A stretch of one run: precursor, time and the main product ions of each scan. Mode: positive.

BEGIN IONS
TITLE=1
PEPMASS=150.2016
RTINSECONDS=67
130.930 100
132.075 33
132.939 31
140.919 17
129.985 10
END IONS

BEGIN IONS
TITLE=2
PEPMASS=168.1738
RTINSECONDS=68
149.077 100
109.115 69
147.897 50
125.053 47
121.103 41
150.085 30
146.961 28
104.990 12
166.145 11
137.048 7
END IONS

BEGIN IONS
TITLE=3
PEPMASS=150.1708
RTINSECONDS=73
130.962 100
141.147 23
131.990 18
129.897 12
120.115 11
120.989 8
END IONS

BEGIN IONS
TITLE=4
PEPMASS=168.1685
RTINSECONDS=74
131.022 100
151.080 55
110.053 50
149.928 42
125.053 36
112.021 23
150.190 19
127.051 12
142.924 8
END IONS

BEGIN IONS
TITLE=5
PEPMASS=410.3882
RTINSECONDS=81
283.149 100
190.048 67
162.096 26
289.007 26
284.162 24
391.156 7
191.097 7
163.091 7
134.111 6
393.270 5
289.185 5
290.059 4
288.259 4
287.114 3
392.007 3
379.267 2
185.113 2
388.871 2
END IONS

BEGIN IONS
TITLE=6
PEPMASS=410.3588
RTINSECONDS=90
283.161 100
190.066 64
162.089 27
284.139 17
289.110 17
134.112 10
391.136 10
191.001 9
288.738 7
393.358 3
163.089 3
363.307 3
189.196 3
392.190 2
383.245 2
312.141 2
287.136 2
END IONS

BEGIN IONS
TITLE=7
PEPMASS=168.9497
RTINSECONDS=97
149.155 100
121.115 66
167.084 45
150.147 27
148.897 26
END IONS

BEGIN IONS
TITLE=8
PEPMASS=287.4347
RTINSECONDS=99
269.173 100
175.077 68
203.155 40
161.135 30
268.140 21
229.138 16
189.118 16
217.166 16
231.195 15
173.179 15
159.100 15
123.137 14
213.035 13
121.076 11
163.168 10
135.098 10
270.155 10
227.120 10
259.164 9
176.100 9
214.160 9
147.077 8
149.070 8
268.810 7
267.137 6
243.055 6
241.151 6
205.115 6
END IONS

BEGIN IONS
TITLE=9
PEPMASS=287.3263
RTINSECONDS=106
269.146 100
175.113 39
161.084 18
213.144 17
189.140 17
227.116 16
203.138 15
163.138 13
123.141 10
270.155 10
243.195 9
268.120 9
229.171 8
231.104 7
173.104 7
267.152 7
201.055 7
135.174 6
176.110 6
121.094 6
174.197 6
271.087 5
159.042 5
109.042 5
268.784 4
259.163 4
199.153 4
225.100 4
END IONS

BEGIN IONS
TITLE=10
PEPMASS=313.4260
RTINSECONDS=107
257.249 100
295.180 61
267.198 60
266.996 45
270.064 39
268.046 37
238.186 34
296.032 34
297.147 34
276.999 32
163.144 30
248.901 30
118.053 29
293.984 28
137.029 26
225.182 25
237.157 25
111.130 25
227.146 24
186.053 24
173.050 22
266.116 22
121.147 22
249.149 21
264.226 21
165.204 20
213.085 20
177.116 20
END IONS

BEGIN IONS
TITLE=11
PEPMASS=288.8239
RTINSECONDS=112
269.193 100
261.162 50
175.110 41
270.143 22
203.120 20
134.077 19
189.146 16
271.125 16
147.126 15
161.095 14
135.101 13
231.118 13
259.208 12
213.099 11
173.175 9
227.172 9
176.078 9
243.162 8
217.136 7
201.121 7
198.167 6
187.051 6
100.129 5
177.111 5
159.085 5
148.116 5
204.106 5
120.988 5
END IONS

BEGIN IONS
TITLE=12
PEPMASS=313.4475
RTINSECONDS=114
296.310 100
294.030 100
295.188 94
267.145 58
285.725 46
254.980 42
299.933 41
137.116 40
135.046 40
249.035 36
237.197 29
302.366 29
277.022 29
235.960 29
276.186 29
231.114 27
294.234 25
237.991 24
111.147 23
123.007 22
253.198 22
165.182 21
227.204 20
197.240 20
172.031 19
211.230 18
166.178 18
239.228 18
END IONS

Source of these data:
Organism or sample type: Fungi
Mass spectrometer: amaZon X
Preparation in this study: Crude extracts of fungal strains in pure culture analysed by UPLC-ESI-MS/MS on an amaZon X ion trap.
Sample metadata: setting: root endosphere isolate; material: crude extract of pure fungal culture; method: UPLC-ESI-MS/MS, amaZon X
Data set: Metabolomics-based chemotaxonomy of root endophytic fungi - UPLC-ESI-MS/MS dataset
